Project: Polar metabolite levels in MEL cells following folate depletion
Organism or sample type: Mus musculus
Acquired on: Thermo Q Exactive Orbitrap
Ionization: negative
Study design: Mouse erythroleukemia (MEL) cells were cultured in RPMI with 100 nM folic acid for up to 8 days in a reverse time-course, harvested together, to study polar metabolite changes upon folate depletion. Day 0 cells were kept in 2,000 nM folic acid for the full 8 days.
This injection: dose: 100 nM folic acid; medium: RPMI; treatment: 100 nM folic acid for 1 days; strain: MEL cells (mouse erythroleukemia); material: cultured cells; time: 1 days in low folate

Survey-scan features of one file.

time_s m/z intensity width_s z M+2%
1193 418.764 1.1e5 13 - -
1193 674.648 1.1e5 17 - -
1193 498.775 9.8e4 19 - -
1193 158.971 9.6e4 34 - -
1193 362.796 9.4e4 20 - -
1193 756.569 9.4e4 14 - -
1193 150.947 8.9e4 31 - -
1193 658.672 8.4e4 14 - -
1193 576.687 8.1e4 20 - -
1193 698.628 7.0e4 16 - -
1193 478.728 6.8e4 10 - -
1193 270.849 6.7e4 25 - -
1193 620.716 6.2e4 13 - -
1193 114.926 3.5e4 29 - -
1194 596.670 3.8e5 20 1 51
1194 240.858 3.7e5 23 - -
1194 536.731 3.4e5 19 - -
1194 476.729 3.2e5 17 - -
1194 612.646 2.6e5 20 - -
1194 114.981 2.0e5 31 - -
1194 538.729 1.4e5 19 - -
1194 256.871 9.8e4 22 - -
1194 396.798 9.8e4 25 - -
1194 440.771 9.7e4 13 - -
1194 772.542 9.0e4 20 - -
1194 434.737 7.8e4 15 - -
1194 714.601 7.0e4 20 - -
1194 750.560 7.0e4 13 - -
1194 872.499 6.7e4 20 - -
1194 752.559 6.4e4 15 - -
1194 240.864 6.3e4 22 - -
1194 894.480 6.0e4 14 - -
1194 856.525 5.9e4 17 - -
1194 616.643 5.3e4 16 - -
1194 376.800 4.8e4 23 - -
1194 600.666 4.8e4 13 - -
1194 676.619 4.8e4 16 - -
1194 598.733 4.5e4 15 - -
1194 690.595 4.3e4 22 - -
1194 472.752 4.3e4 16 - -
1194 622.650 3.3e4 16 - -
1194 394.784 3.2e4 9 - -
1194 654.597 3.2e4 12 - -
1194 508.718 2.4e4 10 - -
1196 398.819 4.4e5 22 - -
1196 432.739 3.8e5 19 - -
1196 161.953 3.8e5 29 - -
1196 296.824 1.8e5 17 - -
1196 218.915 1.7e5 29 - -
1196 98.949 1.5e5 15 - -
1196 650.601 1.3e5 20 - -
1196 150.960 1.1e5 38 - -
1196 734.585 1.1e5 22 - -
1196 160.943 1.0e5 25 - -
1196 516.683 9.8e4 15 - -
1196 160.956 9.5e4 29 - -
1196 115.976 9.4e4 23 - -
1196 158.912 8.0e4 20 - -
1196 712.602 7.8e4 20 - -
1196 638.689 7.4e4 16 - -
1196 188.903 6.6e4 32 - -
1196 176.939 6.1e4 44 - -
1196 676.646 5.8e4 12 - -
1196 370.807 4.7e4 22 - -
1196 912.452 4.6e4 20 - -
1196 836.542 4.4e4 17 - -
1196 214.937 4.2e4 19 - -
1196 160.882 4.2e4 25 - -
1196 788.517 3.6e4 12 - -
1196 90.936 3.3e4 28 - -
1196 310.839 3.3e4 15 - -
1196 161.017 3.2e4 31 - -
1197 254.872 3.8e5 23 - -
1197 254.864 1.7e5 34 - -
1197 400.817 1.5e5 16 - -
1197 334.839 1.1e5 22 - -
1197 340.831 9.3e4 28 - -
1197 202.919 9.2e4 47 - -
1197 160.944 7.1e4 21 - -
1197 252.893 6.6e4 22 - -
1197 238.885 6.4e4 26 - -
1197 276.896 6.3e4 29 - -
1197 874.497 5.9e4 16 - -
1197 390.806 5.5e4 13 - -
1197 132.937 5.4e4 29 - -
1197 179.930 5.1e4 26 - -
1197 888.472 4.6e4 13 - -
1197 674.621 4.5e4 29 - -
1197 236.741 4.1e4 22 - -
1197 850.518 3.9e4 10 - -
1197 401.786 3.8e4 17 - -
1197 182.911 3.3e4 15 - -
1197 112.052 2.5e4 20 - -
1199 172.926 4.9e5 28 - -
1199 514.685 3.4e5 20 - -
1199 116.956 2.2e5 26 - -
1199 301.829 1.3e5 20 - -
1199 652.600 9.6e4 19 - -
1199 554.679 8.7e4 23 - -
1199 154.910 8.0e4 17 - -
1199 174.924 7.8e4 25 - -
1199 357.796 5.5e4 19 - -
1199 834.542 5.0e4 19 - -
1199 219.883 4.2e4 26 - -
1199 852.516 4.1e4 16 - -
1199 294.853 4.1e4 25 - -
1199 627.672 3.8e4 12 - -
1199 218.920 2.7e4 9 - -
1200 162.954 2.1e5 34 - -
1200 314.852 1.9e5 29 - -
1200 135.030 1.9e5 83 - -
1200 614.644 1.5e5 19 - -
1200 636.690 1.1e5 19 - -
1200 360.863 8.2e4 25 - -
1200 392.786 5.3e4 22 - -
1200 154.910 4.8e4 16 - -
1200 392.775 4.0e4 28 - -
1200 244.894 4.0e4 12 - -
1200 790.514 3.3e4 16 - -
1202 116.994 7.4e4 22 - -
1202 232.893 3.6e4 20 - -
1202 217.920 2.9e4 23 - -
1202 265.148 2.7e4 9 - -
1202 233.155 2.5e4 31 - -
1203 194.950 1.2e5 41 - -
1203 278.859 3.2e4 12 - -
1203 107.934 2.7e4 15 - -
1203 838.543 2.3e4 7 - -
1205 232.906 2.6e5 34 - -
1205 156.940 1.1e5 46 - -
1205 116.929 7.8e4 13 - -
1205 116.969 3.7e4 31 - -
1206 117.955 1.0e5 50 - -
1206 758.566 2.5e4 12 - -
1206 116.947 2.5e4 37 - -
1208 172.918 2.7e5 47 - -
1208 235.122 4.1e4 13 - -
1209 99.009 1.5e5 24 - -
1209 116.956 1.5e5 19 - -
1209 258.885 2.4e4 10 - -
1210 266.893 3.0e4 19 - -
1212 120.973 4.6e5 85 - -
1212 161.945 3.9e4 49 - -
1213 89.025 4.6e5 16 - -
1213 210.927 9.3e4 47 - -
1213 190.036 4.8e4 56 - -
1221 89.025 4.8e5 15 - -
1222 116.929 1.2e5 15 - -
1222 464.765 8.0e4 20 - -
1222 466.763 2.5e4 21 - -
1224 90.972 2.4e5 31 - -
1226 110.025 2.3e5 20 - -
1226 162.941 3.3e4 41 - -
1226 564.723 2.3e4 20 - -
1229 112.936 6.3e4 39 - -
1230 96.978 9.2e4 11 - -
1232 448.791 5.6e4 24 - -
1233 116.929 2.1e5 11 - -
1233 326.853 1.3e5 29 - -
1235 128.036 2.5e5 26 - -
1236 89.025 5.4e5 6 - -
1236 101.025 2.3e5 26 - -
1236 111.009 2.2e5 17 - -
1238 90.972 2.8e5 14 - -
1242 154.948 2.6e4 41 - -
1244 111.009 2.1e5 21 - -
1244 96.978 8.5e4 11 - -
1248 90.972 2.9e5 15 - -
1250 112.936 7.6e4 15 - -
1251 154.948 2.9e4 11 - -
1254 116.929 2.4e5 11 - -
